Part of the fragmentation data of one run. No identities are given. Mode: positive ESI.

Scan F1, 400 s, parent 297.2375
297.240	100
253.267	6
251.198	6
155.141	5
207.054	3
273.940	3
253.207	1

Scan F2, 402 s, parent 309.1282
309.129	100
285.867	13
207.091	12
200.851	11
109.101	10
95.086	8
173.115	8
300.094	5
75.917	2

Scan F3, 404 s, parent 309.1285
309.130	100
93.070	11
227.059	9
291.174	8
200.860	8
291.895	8
276.875	7
238.129	7
287.013	7
287.145	7
217.972	6
239.193	6
215.179	5
307.243	5
245.090	5
290.061	4
212.857	3
221.094	3

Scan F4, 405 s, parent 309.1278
309.131	100
271.916	26
151.145	26
83.060	25
293.173	20
143.995	19
307.096	17
284.918	16
291.266	16
245.006	15
285.140	15
235.092	15
307.162	14
189.120	12
169.029	6
240.065	4

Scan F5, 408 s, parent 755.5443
157.122	100
751.516	84
752.517	84
215.163	69
99.079	44
115.077	27
753.480	25
233.168	25
158.132	20
159.140	19
425.214	18
512.118	18
234.187	18
639.787	18
709.337	18
422.799	17
426.410	17
407.306	17
156.110	16
291.217	16
292.222	16
81.083	15

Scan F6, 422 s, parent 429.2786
429.282	100
427.222	39
347.315	31
427.306	27
422.765	21
151.099	17
77.014	15
171.093	15
133.087	15
331.246	15
426.775	14
267.162	13
235.160	13
391.189	13
224.139	12
406.224	12
371.244	11
412.886	10
381.229	10
398.995	10
368.876	9
390.819	8

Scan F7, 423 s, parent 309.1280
309.130	100
218.855	15
95.086	13
256.009	13
162.136	13
165.101	11
219.873	10
249.887	9
307.309	8
145.099	8
177.129	8
264.866	8
254.867	7

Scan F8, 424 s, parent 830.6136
830.617	100
176.134	53
800.526	53
253.105	47
453.292	45
545.089	45
283.123	41
329.299	38
793.593	36
101.095	34
233.179	34
117.091	33
813.576	33
215.167	31
465.293	30
557.602	30
736.520	27
325.293	25
515.259	25
324.916	23
359.241	23
563.312	23

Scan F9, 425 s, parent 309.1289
309.130	100
272.879	15
223.201	10
205.121	9
244.853	9
267.889	7
242.844	6
144.081	3

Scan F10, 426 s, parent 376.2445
376.246	100
231.083	44
203.113	29
261.165	27
278.840	27
184.886	26
174.079	22
336.676	20
337.093	20
81.029	19
245.094	19
327.005	19
333.839	19
338.088	18
202.840	18
220.053	17
289.129	17
317.251	17
348.170	17
307.145	16
347.732	15
201.962	14

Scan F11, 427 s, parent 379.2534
379.248	100
319.247	43
117.093	31
377.246	31
101.097	29
256.880	28
364.176	27
376.744	23
338.374	18
377.216	17
301.794	16
374.698	6

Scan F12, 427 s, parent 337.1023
337.104	100
317.297	20
262.080	15
170.989	15
115.136	14
219.014	14
128.109	13
277.146	11
335.260	11
303.016	10
331.787	6

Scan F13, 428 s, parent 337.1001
337.103	100
279.226	29
87.046	26
184.172	23
270.111	23
301.843	22
287.078	20
221.020	16
335.224	13

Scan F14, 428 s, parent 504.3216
504.327	100
501.376	33
502.380	27
420.803	26
501.323	25
235.870	22
501.204	22
158.962	21
199.097	21
502.189	21
478.240	20
293.194	18
432.978	18
107.964	18
466.222	18
484.957	18
121.096	17
302.878	17
384.090	17
257.113	15
496.382	14
437.245	14

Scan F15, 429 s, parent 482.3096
482.314	100
133.085	59
479.837	44
373.709	32
437.082	25
134.085	23
230.998	23
97.099	23
185.005	23
210.112	21
337.104	21
480.308	21
471.314	20
180.988	20
241.076	20
427.299	19
189.971	18
283.170	18
325.796	18
324.801	17
322.247	17
329.300	17

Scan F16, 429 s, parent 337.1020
337.106	100
87.044	32
317.833	31
316.262	28
289.865	18
335.093	18
335.249	17
253.819	15
272.785	12
261.851	5

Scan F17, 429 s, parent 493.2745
413.326	100
254.143	31
468.281	28
414.329	25
89.058	24
493.274	24
207.146	23
239.024	22
175.147	21
214.952	21
223.121	21
368.231	21
330.287	19
248.865	19
387.305	19
461.307	19
123.041	17
197.121	17
454.935	16
283.046	14
413.029	14
415.314	14

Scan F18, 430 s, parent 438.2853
438.287	100
89.060	35
436.287	27
384.304	17
131.067	16
133.086	16
330.186	16
329.173	15
375.189	15
239.114	14
299.185	14
129.069	14
177.064	14
422.746	14
241.256	13
177.106	13
326.178	13
361.832	12
109.101	12
201.021	11
373.162	11
415.209	11

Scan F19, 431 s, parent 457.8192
181.077	100
444.294	85
99.115	78
271.165	72
335.085	70
419.208	70
217.071	67
329.307	67
292.992	62
200.074	60
438.399	57
128.093	55
205.196	55
250.855	55
285.275	52
215.171	47
455.534	47
456.185	47
356.273	45
425.096	45
455.203	32

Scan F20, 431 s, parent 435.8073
105.070	100
283.176	100
318.903	100
133.086	91
401.287	91
111.116	86
252.077	77
431.107	77
289.167	74
330.193	71
235.148	69
239.144	69
299.191	66
371.149	66
177.111	63
411.108	63
114.053	60
418.352	60
314.148	57
97.103	54
277.097	54
351.276	54

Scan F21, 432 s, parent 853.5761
853.579	100
276.233	27
423.324	27
269.189	24
318.992	24
559.303	23
852.054	23
428.235	22
451.205	20
851.025	20
384.828	19
163.079	19
551.320	17
267.183	16
555.222	16
313.267	15
693.327	15
509.828	14
850.602	14
236.954	13
499.346	12
367.804	11

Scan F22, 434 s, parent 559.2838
559.288	100
555.696	21
325.182	18
521.336	18
550.811	18
548.677	17
308.114	16
347.150	16
285.279	16
398.222	16
556.523	16
479.352	15
557.270	15
479.404	14
482.382	14
557.312	14
277.141	13
497.755	13
185.060	11
224.910	11
309.121	11
326.164	11

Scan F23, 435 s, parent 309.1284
309.133	100
115.078	19
179.172	10
276.876	10
287.109	10
228.063	9
289.154	9
307.251	8

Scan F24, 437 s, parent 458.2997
458.302	100
345.130	23
178.122	20
390.789	18
157.149	17
427.892	17
370.325	16
417.293	16
115.078	15
81.029	14
339.228	14
336.151	13
157.119	12
251.120	11
271.247	11
281.731	9

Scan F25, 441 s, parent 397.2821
115.110	100
117.092	97
175.132	81
173.153	74
174.155	61
81.032	61
231.197	52
233.175	48
368.262	44
311.236	39
243.171	32
312.217	32
101.099	31
378.324	29
157.124	27
117.065	26
97.095	25
99.040	25
173.195	25
251.186	25
115.063	24
234.178	24

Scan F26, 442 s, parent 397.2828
173.153	100
115.109	99
117.091	87
273.182	60
81.031	59
387.268	58
298.753	43
373.823	41
175.137	39
233.182	39
371.302	39
391.836	39
357.981	37
187.025	35
166.103	34
330.196	33
350.283	33
369.273	33
389.234	33
117.114	31
175.097	31
116.140	30

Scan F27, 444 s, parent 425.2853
425.286	100
414.249	17
87.036	15
207.017	15
355.168	14
283.116	13
414.749	13
423.236	13
347.310	11
415.748	10
287.192	8
406.184	8
193.018	7

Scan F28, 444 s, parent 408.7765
391.336	100
392.346	59
408.780	54
195.117	40
173.155	38
251.046	34
89.058	33
133.088	33
115.113	27
177.121	27
406.284	27
138.104	26
343.171	26
195.125	25
154.979	23
392.313	16
393.339	15
310.807	12
405.678	8

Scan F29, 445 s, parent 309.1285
309.130	100
293.060	19
203.124	16
274.831	16
245.225	15
289.180	15

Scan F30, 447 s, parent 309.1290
309.130	100
137.088	19
105.032	17
85.098	13
218.867	13
247.200	13
290.883	12
227.882	12
307.264	11
290.828	11
265.074	10
117.091	9
273.881	7
255.866	5

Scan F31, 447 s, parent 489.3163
487.327	100
489.322	76
355.304	19
466.790	19
334.193	18
89.061	17
215.121	17
229.083	15
303.138	13
387.250	12
486.093	12
487.781	12
487.121	12
155.176	11
304.141	11
306.152	11
484.720	11
486.849	11
133.081	10
253.952	10
413.316	10
99.057	10

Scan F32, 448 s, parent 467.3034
467.310	100
175.145	54
254.149	54
451.992	37
233.156	36
162.898	34
233.183	33
133.088	31
117.056	30
157.125	29
235.069	28
175.121	27
176.145	27
178.112	27
399.236	27
222.191	25
297.286	25
343.316	25
456.810	25
310.236	24
464.817	24
181.045	23

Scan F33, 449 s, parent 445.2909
233.067	100
443.322	100
113.146	93
178.109	90
188.109	81
420.770	79
435.277	74
89.058	71
279.206	64
113.057	60
185.886	57
429.277	57
177.111	52
437.246	52
443.286	50
397.748	45
184.859	43
184.888	43
262.870	43
407.305	43
307.187	40
430.264	40

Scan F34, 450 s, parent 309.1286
309.131	100
85.102	11
259.863	10
249.148	9
197.076	7
307.292	7
306.891	7
196.085	4
285.857	3

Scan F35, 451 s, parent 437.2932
437.296	100
434.835	9
159.139	9
371.243	8
115.107	7
173.144	7
117.090	6
271.187	6
435.267	6
343.392	6
434.784	6
332.199	5
273.171	5
379.252	5
427.272	5
216.946	5
372.245	5
173.152	4
174.152	4

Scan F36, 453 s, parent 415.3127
175.130	100
117.091	64
173.152	32
115.113	31
413.322	21
307.246	19
216.173	17
97.106	17
99.080	17
173.113	15
116.075	14
159.136	14
231.191	14
135.103	14
96.104	13
408.245	13
205.084	13
115.073	12
160.111	11
291.225	11
380.253	11
309.197	10

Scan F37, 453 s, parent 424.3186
115.111	100
117.090	98
173.154	78
175.132	68
81.030	33
291.217	32
233.174	30
231.196	22
97.101	16
118.093	16
116.114	15
371.237	14
347.272	14
307.244	13
369.259	13
249.209	13
251.183	13
407.305	11
349.262	11
289.233	11
175.163	10
273.158	10

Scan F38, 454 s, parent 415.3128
117.090	100
175.133	60
173.153	51
115.112	32
115.072	21
233.177	19
350.263	18
367.275	18
101.095	16
176.134	15
291.221	12
175.068	10
116.119	9
177.135	9
96.087	9
118.091	8
231.157	8
309.229	8
99.079	8
235.176	8
349.252	8
117.017	7

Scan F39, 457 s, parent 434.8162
173.154	100
115.114	75
289.240	56
347.274	53
191.059	51
82.043	48
174.095	46
243.179	45
116.112	44
203.115	44
231.197	43
331.222	42
347.179	42
101.095	40
134.112	39
301.219	39
432.351	38
387.251	37
87.019	36
97.105	36
387.221	35
202.018	34

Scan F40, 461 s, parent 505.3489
157.121	100
175.135	40
233.180	37
99.080	37
117.114	26
469.323	24
206.135	23
429.282	22
160.974	20
427.349	20
501.287	20
117.087	18
239.079	18
76.074	18
115.076	18
341.289	18
429.359	18
81.020	17
101.093	17
176.130	17
371.227	17
100.081	16

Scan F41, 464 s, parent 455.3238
173.153	100
115.111	87
117.090	77
231.194	39
81.030	37
175.134	34
174.156	25
233.175	23
291.219	21
118.094	15
311.227	14
116.117	14
99.079	13
175.036	12
349.256	12
430.292	12
214.159	11
232.198	11
347.286	11
427.302	11
191.163	10
185.133	9

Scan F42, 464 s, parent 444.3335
117.090	100
175.131	77
115.112	48
173.153	40
233.172	33
291.215	17
176.145	16
309.225	16
234.181	16
101.099	15
116.114	15
118.092	13
232.168	12
115.075	11
174.142	11
367.263	11
427.294	11
299.270	10
310.221	10
367.314	10
102.117	9
231.167	9

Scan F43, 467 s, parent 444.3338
117.090	100
175.132	59
115.111	46
173.152	30
233.174	23
176.136	22
118.094	12
234.175	11
291.216	10
174.155	8
425.306	8
175.155	7
116.114	6
101.094	6
115.074	6
177.148	5
251.183	5
309.220	5
428.348	5
116.148	5
88.050	4
408.309	4

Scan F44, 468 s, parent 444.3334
117.090	100
175.133	55
233.175	31
115.113	27
173.154	17
101.096	12
174.156	12
135.101	11
245.146	8
176.131	7
159.135	7
407.302	7
292.224	7
178.146	6
116.080	6
118.092	6
234.177	6
97.105	5
115.067	5
352.228	5
99.079	5
133.092	5

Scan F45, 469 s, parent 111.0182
99.511	100
108.517	52
100.513	28
100.529	23
90.505	23
91.507	23
98.513	20
100.013	20

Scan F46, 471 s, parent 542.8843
117.091	100
175.130	90
157.122	79
158.123	79
255.146	69
118.095	63
309.229	63
429.277	58
174.074	49
174.139	49
173.154	44
293.200	44
456.877	44
232.207	42
302.227	42
417.268	42
215.129	41
524.344	41
516.490	40
274.217	38
99.077	37
99.041	36

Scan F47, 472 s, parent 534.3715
157.122	100
117.088	72
215.162	56
206.141	55
99.081	54
158.123	51
349.262	51
233.174	49
173.155	46
175.134	46
487.319	40
115.110	32
176.140	32
215.124	31
116.078	30
81.031	28
235.158	28
352.756	26
251.181	25
309.227	25
334.750	25
216.173	25

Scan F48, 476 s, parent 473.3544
175.130	100
117.091	95
233.175	62
173.157	56
115.110	53
135.105	28
291.221	26
101.099	22
367.267	18
78.986	17
97.103	17
119.095	17
234.026	17
286.808	17
349.271	16
117.125	15
176.127	15
317.777	15
116.112	15
160.142	15
157.119	14
362.821	14

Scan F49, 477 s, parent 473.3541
117.091	100
115.111	80
175.133	79
173.155	52
233.175	34
99.080	22
291.220	21
118.093	19
407.300	15
231.201	13
349.256	13
174.152	12
234.172	12
135.101	11
117.119	11
203.164	9
292.223	9
77.062	9
173.106	8
117.041	8
177.142	7
101.097	7

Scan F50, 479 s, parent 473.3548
117.091	100
175.132	69
115.111	65
173.153	47
233.175	42
115.075	18
234.178	10
118.093	9
101.095	9
291.218	9
99.080	9
174.156	6
367.267	6
176.135	5
173.118	5
193.142	5
349.256	5
425.312	5
157.123	4
292.224	4
251.185	4
116.115	3

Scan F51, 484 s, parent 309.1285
309.128	100
117.082	15
162.908	12
247.168	11
288.083	10
254.869	9
248.886	8
306.074	8

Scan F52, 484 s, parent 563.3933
99.079	100
157.121	90
215.165	82
117.091	44
233.174	34
115.073	27
291.221	27
81.031	26
158.126	26
349.258	26
286.241	25
487.320	23
235.159	23
264.169	22
555.027	21
159.126	19
192.802	19
101.098	18
82.036	17
135.101	17
139.074	17
342.784	17

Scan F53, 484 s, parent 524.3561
524.358	100
513.334	6
231.191	6
487.331	6
371.229	5
369.274	5
372.254	5
308.256	5
116.114	5
190.904	5
214.152	5
347.277	4
516.869	4
115.110	4
389.266	4
309.127	4
460.857	4
81.024	4
173.157	4
431.296	4

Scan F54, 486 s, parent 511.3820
173.153	100
115.111	66
117.090	57
175.132	53
233.175	40
291.217	24
81.030	22
427.302	16
231.195	16
485.348	14
429.291	13
174.160	12
289.234	12
367.299	11
249.205	10
191.162	10
445.301	10
407.300	9
159.133	9
101.097	9
116.115	9
273.202	9

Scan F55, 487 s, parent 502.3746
175.132	100
117.091	83
173.154	62
233.173	56
115.111	45
115.075	40
135.107	29
349.264	27
231.198	19
291.217	18
157.137	15
159.130	14
89.060	14
116.114	14
173.221	14
153.104	13
82.948	12
367.274	11
99.077	11
157.129	11
234.185	11
440.812	11

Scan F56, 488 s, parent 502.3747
117.091	100
175.133	61
115.111	42
173.154	41
233.176	26
101.095	12
176.133	11
115.074	11
291.217	9
118.094	8
349.256	8
367.275	6
157.124	6
99.081	6
175.108	5
350.265	5
108.082	4
173.129	4
174.154	4
234.181	4
231.195	4
407.300	4

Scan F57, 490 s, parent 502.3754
117.091	100
175.132	72
115.112	53
173.154	50
233.174	24
115.073	11
291.217	11
349.256	9
176.137	7
116.116	6
101.096	6
174.158	6
118.093	5
407.305	5
135.101	5
157.118	4
234.180	4
292.218	4
99.081	4
235.178	4
108.084	3
251.186	3

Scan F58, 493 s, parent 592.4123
117.090	100
157.121	87
175.135	51
99.083	46
215.158	44
115.074	36
291.217	35
371.245	35
406.292	34
372.238	33
255.222	28
525.363	28
116.082	27
524.869	27
546.386	25
250.205	24
309.229	24
331.251	24
206.098	23
233.172	23
487.349	23
81.028	22

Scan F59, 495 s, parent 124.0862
124.086	100
117.987	15

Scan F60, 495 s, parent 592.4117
157.124	100
117.090	54
175.131	42
233.175	41
99.079	38
206.136	33
158.124	28
193.143	22
461.251	21
81.040	19
590.392	19
313.181	19
82.024	18
411.277	18
159.137	18
235.154	18
430.321	18
430.286	17
195.093	16
328.743	16
356.205	16
115.079	16

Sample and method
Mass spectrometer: maXis
Method: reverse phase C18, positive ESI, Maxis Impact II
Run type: pooled QC
Study: Lululemon clothes study
